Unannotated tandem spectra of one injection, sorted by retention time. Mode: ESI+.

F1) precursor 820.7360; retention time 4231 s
521.5026 (533), 523.5204 (30), 547.5957 (224), 549.5523 (999), 575.5713 (360), 577.5815 (35), 603.5990 (46), 803.8045 (216)

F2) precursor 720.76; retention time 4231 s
269.2444 (51), 311.2981 (50), 325.2790 (49), 367.3954 (54), 395.3640 (54), 409.3812 (51), 685.7365 (313), 701.9883 (64), 703.0720 (365), 703.8150 (999)

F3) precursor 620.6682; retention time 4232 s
284.2878 (277), 298.3403 (88), 312.3883 (120), 340.3724 (337), 550.7108 (143), 578.7954 (124), 585.7658 (93), 601.7291 (71), 602.7468 (655), 603.7419 (999)

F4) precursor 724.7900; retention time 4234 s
688.7594 (131), 689.7603 (187), 705.7950 (43), 706.7858 (999), 707.7331 (62)

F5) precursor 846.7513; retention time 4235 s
547.5825 (608), 549.5627 (168), 573.6555 (81), 575.5988 (999), 601.6012 (133), 603.6130 (38), 811.8682 (32), 829.8318 (326)

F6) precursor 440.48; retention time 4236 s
300.3457 (999), 328.4045 (693), 338.3918 (67), 356.4396 (640), 384.4462 (48)

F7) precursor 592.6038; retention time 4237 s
270.2976 (430), 282.3177 (80), 298.3529 (825), 308.3755 (66), 310.3866 (175), 326.3670 (999), 336.3615 (111), 338.4085 (94), 354.3933 (848), 382.3998 (180)

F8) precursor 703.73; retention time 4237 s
184.0743 (33), 643.7620 (44), 645.7052 (128), 647.6781 (39), 653.7488 (31), 661.7405 (87), 667.7699 (162), 671.7234 (39), 685.7246 (999), 686.7919 (50)

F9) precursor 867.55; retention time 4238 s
473.5471 (160), 474.5592 (107), 491.5414 (218), 492.5979 (173), 493.5524 (392), 613.6588 (70), 809.8447 (141), 831.9676 (74), 849.0226 (248), 849.9468 (999)

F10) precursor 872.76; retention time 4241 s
551.5806 (52), 552.5963 (43), 553.5822 (39), 573.5804 (564), 575.5533 (706), 599.5889 (247), 601.5526 (590), 603.5802 (59), 837.7691 (101), 855.7720 (999)

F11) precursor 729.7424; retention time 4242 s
477.4479 (77), 505.5013 (92), 519.5262 (72), 533.5156 (74), 547.5047 (82), 561.5585 (97), 603.5839 (79), 645.6725 (92), 693.7480 (118), 711.8018 (999)

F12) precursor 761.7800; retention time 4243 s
184.0730 (999), 185.0766 (128), 761.7875 (74)

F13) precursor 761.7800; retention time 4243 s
184.0257 (258), 185.0099 (35), 701.8660 (49), 703.8329 (49), 705.7498 (69), 725.7932 (192), 726.8020 (135), 727.8928 (59), 743.7929 (999), 744.7969 (418)

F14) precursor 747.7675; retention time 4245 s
184.0739 (33), 606.6957 (55), 687.8923 (32), 711.8058 (124), 712.9279 (44), 729.8234 (999), 730.7892 (284)

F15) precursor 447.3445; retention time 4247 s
99.1329 (207), 141.1436 (842), 149.0758 (60), 289.1228 (999), 307.2060 (332)

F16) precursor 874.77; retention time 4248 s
574.6650 (56), 575.6574 (144), 576.6496 (308), 577.6100 (330), 599.6666 (59), 600.6426 (230), 601.6115 (286), 839.8893 (72), 857.1305 (103), 857.8734 (999)

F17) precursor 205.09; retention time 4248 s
94.0699 (468), 105.0247 (476), 135.1165 (999), 149.1007 (505), 186.8627 (531), 194.1273 (434)

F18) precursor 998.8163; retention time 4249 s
649.6316 (256), 651.6652 (420), 653.6541 (999), 655.6810 (73), 675.6324 (100), 677.6439 (191), 699.6483 (249), 964.0460 (63), 981.2906 (68), 981.9456 (716)

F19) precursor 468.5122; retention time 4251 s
282.3149 (84), 338.3773 (686), 340.3930 (334), 356.3879 (999), 412.4504 (132), 424.4868 (39), 468.5124 (413)

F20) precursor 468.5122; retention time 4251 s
356.4423 (999), 412.5072 (168)

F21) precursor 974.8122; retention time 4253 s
625.6279 (152), 627.6498 (284), 629.6470 (81), 651.6387 (259), 653.6555 (102), 675.6317 (251), 677.6494 (58), 703.6849 (59), 939.9744 (71), 957.9637 (999)

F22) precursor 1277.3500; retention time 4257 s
281.0062 (384), 341.0609 (356), 341.9598 (148), 355.0658 (999), 356.0369 (361), 415.0282 (136), 429.0602 (871), 430.0664 (426), 503.1025 (472), 504.2152 (294)

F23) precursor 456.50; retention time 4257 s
300.3255 (265), 301.3286 (999), 302.3319 (846), 311.3503 (35), 312.3528 (58), 340.3853 (67), 456.5041 (74)

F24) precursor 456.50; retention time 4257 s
300.3689 (262), 301.3659 (999), 302.3381 (911)

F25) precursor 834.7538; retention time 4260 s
535.4690 (698), 537.4885 (136), 547.5073 (77), 549.4731 (591), 561.5383 (293), 563.4670 (999), 575.5021 (346), 577.5118 (167), 589.5210 (211), 817.7965 (230)

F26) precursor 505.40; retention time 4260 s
123.0845 (118), 137.0785 (164), 151.1270 (189), 165.1426 (103), 193.2346 (101), 235.2901 (106), 351.3618 (106), 393.4641 (182), 421.5070 (224), 487.5193 (999)

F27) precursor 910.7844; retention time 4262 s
563.5345 (192), 577.5672 (148), 589.5816 (999), 591.5797 (163), 611.5283 (209), 625.5910 (206), 637.5787 (109), 875.8041 (69), 893.1966 (127), 893.8712 (990)

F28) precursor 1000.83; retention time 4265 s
339.3146 (40), 649.6105 (53), 651.5977 (404), 653.6133 (359), 655.6367 (66), 677.5934 (42), 679.6243 (70), 701.6103 (318), 965.8409 (67), 983.8527 (999)

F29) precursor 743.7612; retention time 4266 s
95.0850 (654), 97.1007 (318), 109.1008 (999), 111.1165 (242), 113.0593 (556), 121.1008 (244), 123.1165 (870), 137.0958 (291), 137.1323 (585), 151.1478 (426)

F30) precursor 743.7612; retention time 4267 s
323.2740 (71), 337.2210 (67), 351.3098 (68), 365.2780 (71), 407.3593 (72), 491.4417 (65), 687.7350 (65), 707.7413 (115), 725.7292 (999), 743.7507 (242)

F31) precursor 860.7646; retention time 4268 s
549.5120 (130), 561.5519 (999), 563.5076 (639), 575.5434 (871), 587.5560 (391), 589.5512 (952), 601.5474 (361), 603.5974 (248), 825.8376 (141), 843.8517 (954)

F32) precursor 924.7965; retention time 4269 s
575.5977 (259), 577.6243 (78), 601.6225 (104), 603.6428 (73), 625.6199 (284), 627.6292 (87), 651.6326 (88), 653.6494 (187), 889.8833 (66), 907.8640 (999)

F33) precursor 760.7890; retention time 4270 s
184.0605 (120), 704.7623 (63), 724.9227 (43), 725.8449 (90), 742.9542 (344), 743.8376 (999)

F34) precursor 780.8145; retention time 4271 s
673.8698 (147), 697.8759 (256), 715.9322 (303), 717.9055 (187), 727.8840 (253), 745.1367 (157), 745.9628 (611), 761.9116 (177), 762.8781 (999), 763.8651 (586)

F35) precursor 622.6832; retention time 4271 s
298.3336 (112), 300.3334 (999), 310.3843 (74), 338.4207 (343), 384.3869 (67), 534.6309 (85), 590.7679 (65), 603.8405 (85), 604.7499 (466), 605.7113 (604)

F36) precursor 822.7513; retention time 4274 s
495.5179 (62), 523.5489 (895), 537.5446 (50), 549.5959 (999), 551.5372 (348), 563.5543 (76), 577.5928 (909), 805.8509 (139)

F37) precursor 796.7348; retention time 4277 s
495.5111 (102), 523.5101 (999), 537.5586 (72), 551.5537 (599), 579.5997 (52)

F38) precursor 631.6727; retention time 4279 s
151.1381 (125), 379.4072 (98), 407.3863 (104), 477.6543 (101), 491.5656 (109), 505.6018 (96), 519.6288 (96), 547.7351 (115), 561.7243 (105), 613.7434 (999)

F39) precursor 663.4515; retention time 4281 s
357.4131 (74), 551.3856 (182), 607.4128 (999), 644.7573 (44), 645.8256 (120), 646.7927 (174)

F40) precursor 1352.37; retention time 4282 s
281.0427 (261), 341.0119 (359), 355.0332 (999), 356.0338 (365), 357.0809 (284), 429.0823 (996), 430.0822 (454), 431.2144 (321), 503.0858 (385), 504.0894 (200)

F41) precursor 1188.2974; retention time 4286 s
580.7393 (916), 581.6040 (262), 608.7881 (999), 609.6340 (310)

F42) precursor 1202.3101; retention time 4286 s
594.7385 (956), 595.5957 (177), 608.7399 (999), 609.5906 (181)

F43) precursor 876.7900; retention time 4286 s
575.6963 (279), 576.6781 (889), 577.6406 (999), 578.6310 (429), 579.6014 (424), 602.6622 (527), 603.6544 (645), 604.6587 (358), 605.6328 (425), 859.9059 (836)

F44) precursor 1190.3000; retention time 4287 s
580.7474 (476), 581.6830 (899), 582.6206 (435), 608.8484 (531), 609.7582 (999), 610.6505 (486)

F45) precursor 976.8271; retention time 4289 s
603.6278 (41), 625.5944 (46), 627.6222 (235), 629.6471 (163), 651.6375 (115), 653.6602 (170), 655.6830 (60), 677.6274 (271), 942.0151 (57), 959.9214 (999)

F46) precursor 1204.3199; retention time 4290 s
594.7344 (478), 595.7064 (994), 596.6855 (457), 608.7199 (507), 609.7121 (999), 610.6942 (486)

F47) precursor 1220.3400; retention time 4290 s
609.0106 (163), 609.9216 (678), 610.7449 (999), 611.6063 (682), 612.6013 (189)

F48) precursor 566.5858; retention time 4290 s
268.2991 (55), 282.3149 (274), 296.3304 (241), 520.5799 (999)

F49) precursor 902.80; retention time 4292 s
601.6789 (274), 602.6058 (858), 603.5650 (999), 604.5662 (404), 605.5519 (365), 630.5877 (30), 867.8538 (114), 885.0151 (158), 885.8678 (879)

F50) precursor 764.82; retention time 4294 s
689.8695 (84), 701.9299 (30), 711.7850 (211), 729.8110 (650), 746.9088 (309), 747.8644 (999)

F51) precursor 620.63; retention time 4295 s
308.3695 (56), 326.3821 (190), 338.4100 (181), 354.4100 (999), 364.4181 (120), 382.4262 (353)

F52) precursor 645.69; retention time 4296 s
435.5334 (144), 463.4902 (147), 477.5197 (170), 491.5386 (123), 505.6093 (147), 519.5912 (146), 547.6042 (137), 561.6250 (158), 589.6186 (164), 627.7148 (999)

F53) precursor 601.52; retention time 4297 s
245.2145 (263), 263.2062 (600), 265.2378 (617), 319.2856 (999), 339.3033 (514), 345.2641 (312), 509.4881 (212), 527.4838 (550), 545.5103 (573), 583.4955 (263)

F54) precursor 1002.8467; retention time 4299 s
627.5817 (38), 651.5790 (124), 653.5687 (424), 655.6011 (150), 657.6417 (43), 679.6306 (45), 681.6306 (60), 703.5978 (285), 967.9022 (60), 985.8713 (999)

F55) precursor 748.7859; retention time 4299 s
696.7563 (120), 713.8530 (52), 714.7752 (999), 731.8771 (65), 732.7812 (244)

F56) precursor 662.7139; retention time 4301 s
284.2628 (228), 326.3649 (46), 340.3516 (999), 356.4091 (76), 644.7327 (145), 645.7242 (180)

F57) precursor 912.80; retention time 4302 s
565.5468 (107), 589.5463 (86), 591.5662 (999), 611.5336 (79), 613.5525 (96), 625.5416 (117), 627.5398 (78), 639.5671 (110), 895.1591 (97), 895.8609 (637)

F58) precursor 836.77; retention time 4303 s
523.5720 (81), 535.5873 (74), 537.5837 (867), 549.5877 (234), 551.5986 (351), 563.5939 (999), 565.5944 (331), 577.6002 (627), 591.6348 (207), 819.8969 (137)

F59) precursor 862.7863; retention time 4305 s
563.5710 (519), 564.5415 (999), 576.5716 (117), 577.5701 (262), 578.5525 (519), 589.5674 (167), 590.5716 (370), 592.5688 (229), 604.5752 (230), 846.8057 (338)

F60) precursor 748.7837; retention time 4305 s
674.7653 (38), 695.7565 (130), 712.8205 (40), 713.7844 (999), 730.9886 (114), 731.8156 (259)

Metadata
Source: Homo sapiens
Instrument: LTQ Orbitrap Velos
Extract: MPLEx chloroform phase (lipids)
Treatment: icMERS-CoV infection
Time: 48 h
Method: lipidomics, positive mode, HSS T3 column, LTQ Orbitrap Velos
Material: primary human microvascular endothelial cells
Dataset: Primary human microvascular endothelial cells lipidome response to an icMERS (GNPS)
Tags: omics, lipidomics, MERS-CoV
